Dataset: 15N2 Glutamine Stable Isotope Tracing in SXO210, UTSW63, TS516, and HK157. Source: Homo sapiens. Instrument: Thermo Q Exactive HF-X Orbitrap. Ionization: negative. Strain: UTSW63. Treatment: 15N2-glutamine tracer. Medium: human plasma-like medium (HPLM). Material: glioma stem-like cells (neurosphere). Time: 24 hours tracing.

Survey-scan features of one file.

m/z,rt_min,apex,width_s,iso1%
146.012,8.18,6.7e5,7,-
131.082,8.18,6.5e5,8,-
351.093,8.18,1.1e5,5,-
213.018,8.18,6.9e4,22,-
209.029,8.18,4.4e4,31,-
156.993,8.18,3.9e4,63,-
126.905,8.18,3.9e4,34,-
329.056,8.18,3.4e4,8,-
157.050,8.20,7.8e4,20,-
159.066,8.20,7.0e4,21,-
195.042,8.20,6.0e4,23,-
187.061,8.20,5.5e4,7,-
186.997,8.20,4.5e4,32,-
240.062,8.20,3.8e4,5,-
87.047,8.20,3.7e4,16,-
203.067,8.22,3.8e5,18,-
513.067,8.22,2.3e5,6,-
497.093,8.22,1.9e5,8,-
225.986,8.22,1.8e5,10,-
535.049,8.22,1.8e5,7,-
129.019,8.22,1.8e5,10,-
519.075,8.22,1.5e5,6,-
152.002,8.22,1.5e5,8,-
281.978,8.22,1.1e5,10,-
169.011,8.22,8.0e4,15,-
367.067,8.22,6.9e4,8,-
185.082,8.22,6.4e4,10,-
137.003,8.22,5.8e4,25,-
520.128,8.22,5.8e4,6,-
144.030,8.22,5.5e4,22,-
384.963,8.22,4.9e4,8,-
135.030,8.22,3.5e4,9,-
147.043,8.24,2.9e5,8,-
250.019,8.24,2.5e5,8,-
241.960,8.24,1.8e5,10,-
224.854,8.24,1.8e5,14,-
143.071,8.24,1.4e5,56,-
323.037,8.24,1.1e5,10,-
191.019,8.24,1.1e5,16,-
219.978,8.24,1.0e5,8,-
329.112,8.24,7.8e4,8,-
157.062,8.24,7.3e4,24,-
188.002,8.24,5.6e4,7,-
326.109,8.24,5.1e4,8,-
243.957,8.24,4.8e4,10,-
307.114,8.24,4.2e4,10,-
184.001,8.26,5.9e5,9,-
390.992,8.26,5.1e5,8,11
204.004,8.26,3.8e5,10,-
102.057,8.26,3.4e5,8,-
369.010,8.26,3.2e5,7,-
544.053,8.26,2.6e5,5,-
228.049,8.26,2.5e5,9,-
102.037,8.26,1.8e5,8,-
528.079,8.26,1.7e5,6,-
206.001,8.26,1.6e5,9,-
566.035,8.26,1.5e5,6,-
327.996,8.26,1.5e5,6,-
560.027,8.26,1.3e5,7,-
285.034,8.26,1.0e5,8,-
534.987,8.26,9.7e4,6,-
168.974,8.26,9.7e4,23,-
488.161,8.26,8.8e4,6,-
317.057,8.26,7.4e4,5,-
164.980,8.26,7.0e4,20,-
228.036,8.26,6.8e4,6,-
85.004,8.26,6.6e4,31,-
550.061,8.26,5.6e4,5,-
127.003,8.26,5.4e4,18,-
99.020,8.26,4.2e4,39,-
211.964,8.26,4.0e4,41,-
231.023,8.28,4.6e5,9,-
100.040,8.28,1.5e5,7,-
102.053,8.28,1.0e5,8,-
176.010,8.28,1.0e5,60,-
249.023,8.28,9.7e4,6,-
406.966,8.28,9.2e4,6,-
102.074,8.28,9.1e4,8,-
170.012,8.28,8.3e4,58,-
343.091,8.28,7.4e4,8,-
244.022,8.28,6.8e4,9,-
172.042,8.28,5.8e4,6,-
597.984,8.28,5.8e4,5,-
227.983,8.28,5.5e4,9,-
300.893,8.28,5.0e4,14,-
321.087,8.28,4.6e4,8,-
269.212,8.28,4.2e4,12,-
109.006,8.28,4.1e4,52,-
175.061,8.28,4.1e4,30,-
401.130,8.28,3.5e4,12,-
139.014,8.28,3.3e4,23,-
296.006,8.28,3.2e4,13,-
250.030,8.30,4.1e5,10,-
266.004,8.30,3.6e5,11,-
320.011,8.30,1.5e5,10,-
146.034,8.30,1.0e5,9,-
290.023,8.30,6.1e4,5,-
171.066,8.30,5.8e4,51,-
149.994,8.30,5.8e4,41,-
87.020,8.30,4.0e4,49,-
